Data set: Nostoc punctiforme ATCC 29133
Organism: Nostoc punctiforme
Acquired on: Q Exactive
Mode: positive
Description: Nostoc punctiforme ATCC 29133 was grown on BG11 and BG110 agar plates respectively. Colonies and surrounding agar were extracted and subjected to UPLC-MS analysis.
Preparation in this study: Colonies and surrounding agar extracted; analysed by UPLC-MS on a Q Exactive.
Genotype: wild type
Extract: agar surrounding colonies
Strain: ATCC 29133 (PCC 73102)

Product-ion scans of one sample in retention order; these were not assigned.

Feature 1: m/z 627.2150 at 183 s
mz,intensity
69.034,15
97.028,14
127.039,100
141.054,13
145.049,40
159.064,94
164.920,26
284.868,48
306.850,16
448.782,15

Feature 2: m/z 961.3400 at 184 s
mz,intensity
69.034,4
81.034,8
97.028,15
99.044,4
111.044,28
113.059,10
127.039,81
141.054,21
159.064,100
959.279,8

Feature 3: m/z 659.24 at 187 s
mz,intensity
97.028,11
111.044,15
127.039,78
159.064,100
284.869,41
300.838,11
318.842,16
398.801,30
442.767,11
462.885,10

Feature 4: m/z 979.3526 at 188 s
mz,intensity
69.034,10
92.039,10
97.028,11
111.044,23
113.060,9
127.039,66
141.054,16
145.049,5
159.065,100
160.068,4

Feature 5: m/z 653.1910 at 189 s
mz,intensity
164.920,16
296.861,29
360.945,26
420.784,26
440.903,65
458.911,24
473.124,27
474.878,16
509.143,13
653.185,100

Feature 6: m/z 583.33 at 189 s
mz,intensity
102.091,5
164.920,8
284.868,20
306.850,20
318.845,3
320.954,4
404.815,5
420.786,8
485.356,100
486.359,30

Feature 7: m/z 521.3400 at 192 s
mz,intensity
102.091,6
164.920,13
220.916,6
299.061,10
320.957,6
338.967,6
342.937,11
360.948,9
485.356,100
486.359,24

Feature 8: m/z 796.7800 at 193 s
mz,intensity
92.039,5
203.052,11
277.091,3
284.867,4
306.851,3
404.815,15
420.782,100
436.758,4
438.795,4
518.750,4

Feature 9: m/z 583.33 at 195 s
mz,intensity
164.920,28
284.869,57
296.862,20
306.850,34
338.966,9
404.813,15
420.783,29
428.804,20
485.356,100
486.361,33

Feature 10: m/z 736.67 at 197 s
mz,intensity
284.868,23
398.799,7
404.817,34
420.782,84
422.778,12
426.797,22
440.903,20
442.764,100
458.914,17
540.732,52

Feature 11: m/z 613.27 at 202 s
mz,intensity
102.091,11
127.039,4
145.049,4
164.920,6
318.844,5
398.798,7
420.782,4
474.876,4
485.356,100
486.359,31

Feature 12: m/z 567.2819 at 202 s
mz,intensity
80.948,6
102.092,7
164.920,13
284.870,9
306.851,16
318.846,6
430.799,5
485.356,100
486.359,34
487.363,5
